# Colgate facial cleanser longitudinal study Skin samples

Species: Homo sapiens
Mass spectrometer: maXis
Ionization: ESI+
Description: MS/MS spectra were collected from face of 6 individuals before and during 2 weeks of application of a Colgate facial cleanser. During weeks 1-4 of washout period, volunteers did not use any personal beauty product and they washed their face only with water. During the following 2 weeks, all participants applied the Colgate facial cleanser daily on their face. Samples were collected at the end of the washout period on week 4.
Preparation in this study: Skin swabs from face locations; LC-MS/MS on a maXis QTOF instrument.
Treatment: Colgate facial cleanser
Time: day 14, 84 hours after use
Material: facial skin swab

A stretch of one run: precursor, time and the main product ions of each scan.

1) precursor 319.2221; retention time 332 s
{"mz_array": [139.026,187.154,189.169,199.164,245.186,245.217,254.092,257.200,271.174,272.180,285.146,299.192,301.209,303.225,317.205,319.222],
 "intensity_array": [7,6,5,5,5,3,4,5,21,15,3,4,6,3,5,100]}

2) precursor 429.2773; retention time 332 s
{"mz_array": [95.088,133.103,139.046,151.110,173.119,182.119,185.126,207.099,225.152,251.106,312.111,324.150,329.220,333.258,369.210,371.241,374.218,374.264,386.145,391.239,395.274,397.324,404.412,411.268,413.239,427.350],
 "intensity_array": [99,76,68,69,72,79,51,88,62,56,65,56,38,45,81,65,34,33,60,48,66,43,23,86,100,81]}

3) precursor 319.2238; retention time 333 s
{"mz_array": [95.085,107.082,123.116,135.010,137.128,138.136,183.139,190.162,193.127,223.119,227.221,235.138,240.130,261.976,271.184,272.136,272.178,281.251,282.244,287.182,295.205,317.267,319.221],
 "intensity_array": [11,15,13,8,15,11,17,12,10,8,11,13,17,8,28,10,7,10,10,10,16,11,100]}

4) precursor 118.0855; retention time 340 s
{"mz_array": [117.067,118.087],
 "intensity_array": [14,100]}

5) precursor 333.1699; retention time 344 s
{"mz_array": [90.053,96.087,153.127,161.097,195.125,203.186,249.114,253.211,271.164,272.222,273.228,293.220,294.204,299.202,315.122,315.236,331.193,331.268],
 "intensity_array": [40,13,17,9,10,14,17,66,18,100,28,15,37,14,13,13,10,15]}

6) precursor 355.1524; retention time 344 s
{"mz_array": [95.083,101.061,137.066,137.136,142.945,177.131,189.165,217.140,237.144,242.174,243.210,244.216,244.303,259.047,263.234,294.197,295.226,298.161,313.174,320.291,331.296,336.275,337.241,353.204,355.150],
 "intensity_array": [17,24,6,16,19,23,22,17,11,6,18,19,3,12,25,15,14,8,13,17,12,11,14,17,100]}

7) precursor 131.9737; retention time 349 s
{"mz_array": [121.966],
 "intensity_array": [100]}

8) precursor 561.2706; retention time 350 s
{"mz_array": [113.059,142.088,158.094,161.110,165.084,168.152,193.168,221.138,223.248,227.123,237.075,241.148,245.136,251.111,283.109,299.246,307.187,317.123,350.236,407.172,441.318,442.328,461.194,481.312,542.346,558.283,559.326,561.266],
 "intensity_array": [3,2,2,3,2,2,2,2,2,3,3,2,2,3,2,2,2,2,2,3,19,3,2,2,3,3,5,100]}

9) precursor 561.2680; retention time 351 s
{"mz_array": [85.027,99.079,117.087,121.105,177.110,187.144,193.087,195.139,209.132,227.128,243.137,243.227,244.141,249.182,265.213,287.260,327.222,345.209,399.184,403.251,441.321,443.229,481.370,482.380,541.362,558.394,559.351,561.267],
 "intensity_array": [13,21,13,19,15,14,11,13,12,13,13,27,14,13,13,14,14,13,14,16,15,11,37,13,14,16,13,100]}

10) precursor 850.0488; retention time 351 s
{"mz_array": [160.117,175.991,178.159,213.113,232.965,277.922,292.937,297.245,299.923,319.925,340.936,359.952,365.275,399.174,402.949,423.279,523.956,534.294,543.948,635.958,655.972,675.977,676.971,695.987,807.998,808.990,810.011,850.052],
 "intensity_array": [6,5,5,5,6,4,5,4,10,9,5,7,5,5,5,5,4,4,7,8,4,16,4,5,100,14,5,42]}

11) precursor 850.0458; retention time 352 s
{"mz_array": [107.085,159.114,219.180,267.139,298.913,299.057,299.934,315.950,320.911,336.230,348.216,359.934,361.292,429.958,451.950,452.932,480.011,496.327,523.949,563.972,655.968,656.962,675.978,807.997,809.001,809.991,847.481,850.044],
 "intensity_array": [4,3,4,3,3,4,3,3,3,5,3,4,3,4,5,3,4,3,5,8,3,3,19,100,24,7,3,47]}

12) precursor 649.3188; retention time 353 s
{"mz_array": [118.089,165.122,176.098,206.067,260.137,275.262,277.158,287.154,293.210,297.240,298.251,311.198,317.214,337.108,354.276,367.198,375.243,377.200,388.261,455.297,463.268,529.384,530.375,569.425,589.300,611.382,633.328,649.315],
 "intensity_array": [4,4,5,5,5,7,4,4,11,100,11,4,8,4,4,4,4,27,5,4,7,5,5,10,4,5,5,88]}

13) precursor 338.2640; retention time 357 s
{"mz_array": [107.086,127.143,128.109,179.144,187.107,193.194,211.202,212.208,215.109,226.048,245.186,277.216,279.234,291.115,291.198,295.223,303.224,320.084,338.262],
 "intensity_array": [8,11,11,10,10,9,76,19,9,5,8,9,18,8,19,10,10,8,100]}

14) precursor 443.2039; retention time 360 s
{"mz_array": [83.087,89.062,97.101,107.080,142.937,153.094,181.103,184.130,190.165,195.124,209.160,243.139,249.889,251.187,265.137,275.205,308.206,319.284,334.152,347.196,355.224,363.311,364.314,419.152,428.363,436.151,437.152,443.204],
 "intensity_array": [6,9,4,9,4,2,3,4,2,11,3,4,4,4,3,2,3,3,4,4,4,70,12,4,3,2,2,100]}

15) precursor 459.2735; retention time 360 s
{"mz_array": [120.927,121.064,133.088,151.094,151.111,183.093,189.075,195.121,224.152,225.054,231.051,236.153,243.131,273.150,319.282,320.277,324.222,325.212,352.155,359.183,363.307,364.316,369.165,381.201,388.167,415.245,456.787,457.273],
 "intensity_array": [6,6,6,6,7,5,5,11,3,5,4,6,7,4,100,5,4,3,3,5,47,6,3,5,3,4,5,6]}

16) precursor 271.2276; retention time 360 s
{"mz_array": [101.058,123.113,125.093,151.147,153.128,212.215,225.220,229.218,237.212,254.273,255.190,255.221,269.269,271.231],
 "intensity_array": [10,3,6,8,9,16,11,9,8,2,10,3,11,100]}

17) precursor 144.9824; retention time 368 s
{"mz_array": [103.957,121.966,122.971,123.962,131.965,144.981],
 "intensity_array": [10,100,5,3,12,62]}

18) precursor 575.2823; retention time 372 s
{"mz_array": [111.117,243.110,265.099,383.264,455.331,456.330,471.327,495.312,495.379,496.323,573.421,575.279],
 "intensity_array": [1,1,1,1,4,2,1,1,2,1,1,100]}

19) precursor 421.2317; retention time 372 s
{"mz_array": [113.136,115.039,147.109,161.100,175.114,184.075,221.060,233.153,261.124,289.143,297.240,319.216,321.149,322.143,327.231,339.205,340.979,343.199,347.290,376.332,379.135,380.126,385.221,385.253,406.260,419.188,419.272,421.230],
 "intensity_array": [5,5,3,6,2,5,13,6,4,5,3,2,14,5,4,4,4,6,6,5,2,4,2,4,2,7,7,100]}

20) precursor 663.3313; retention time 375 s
{"mz_array": [195.065,219.145,223.169,235.159,237.062,239.090,243.111,265.107,283.108,309.122,318.207,319.219,363.243,368.283,371.148,377.122,495.164,499.340,499.371,507.361,543.383,544.392,561.383,563.398,583.363,647.478,661.360,663.333],
 "intensity_array": [1,1,1,1,1,1,1,1,2,1,1,1,1,1,1,1,1,1,1,1,8,4,1,2,1,1,1,100]}

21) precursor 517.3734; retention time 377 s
{"mz_array": [110.074,125.093,171.098,175.083,189.111,189.176,190.164,251.039,283.090,283.173,307.217,307.239,315.250,327.253,330.249,341.201,359.259,365.188,390.255,415.235,449.329,481.345,495.188,499.403,515.317,515.363,515.780,517.371],
 "intensity_array": [17,14,18,18,14,16,18,16,15,16,18,16,18,17,16,17,24,15,19,18,17,26,15,26,26,38,20,100]}

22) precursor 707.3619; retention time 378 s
{"mz_array": [239.084,287.145,309.125,587.408,588.417,589.415,605.424,606.438,607.439,608.413,619.286,627.455,628.466,707.358],
 "intensity_array": [1,1,1,10,4,1,1,1,1,1,1,2,1,100]}

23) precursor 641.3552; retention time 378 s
{"mz_array": [95.086,99.076,133.088,175.071,214.151,223.144,227.201,228.207,229.214,235.199,249.117,252.124,255.040,269.185,280.144,317.132,337.107,343.223,360.265,368.212,371.254,437.333,459.271,521.310,561.396,562.395,639.352,641.347],
 "intensity_array": [5,5,5,4,4,5,14,9,4,4,4,4,5,5,6,5,7,4,5,4,4,4,5,5,100,35,6,6]}

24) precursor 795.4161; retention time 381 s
{"mz_array": [106.064,133.082,143.070,177.111,181.127,229.132,230.055,281.090,302.028,321.058,336.235,342.217,366.190,393.982,431.332,470.336,474.279,498.246,517.342,591.327,642.395,675.482,676.449,694.467,699.488,715.514,792.468,795.417],
 "intensity_array": [6,5,7,7,7,7,8,5,7,8,5,5,5,6,5,5,5,5,5,6,5,13,5,8,7,7,8,100]}

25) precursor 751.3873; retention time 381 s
{"mz_array": [95.088,134.100,135.085,135.118,207.062,289.206,295.108,332.950,365.271,367.168,427.179,437.294,437.321,445.156,451.337,455.231,473.197,483.262,512.311,585.271,595.332,646.377,663.423,671.520,748.443,749.397,749.462,751.386],
 "intensity_array": [16,11,21,11,13,19,12,20,14,14,18,17,11,14,12,20,11,18,11,15,11,14,15,11,17,21,34,100]}

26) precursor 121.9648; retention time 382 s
{"mz_array": [78.064,121.964],
 "intensity_array": [24,100]}

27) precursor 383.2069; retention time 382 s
{"mz_array": [83.072,106.055,183.127,201.159,205.130,253.150,281.132,283.068,285.279,312.166,317.082,323.011,326.224,367.164,381.200,381.340,383.212],
 "intensity_array": [5,14,15,13,13,19,15,10,10,10,9,9,12,4,27,14,100]}

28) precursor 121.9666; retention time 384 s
{"mz_array": [95.046,103.955,121.966],
 "intensity_array": [5,19,100]}

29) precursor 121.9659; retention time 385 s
{"mz_array": [100.940,103.959,113.964,121.967],
 "intensity_array": [4,11,10,100]}

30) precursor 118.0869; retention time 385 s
{"mz_array": [100.073,118.086],
 "intensity_array": [16,100]}
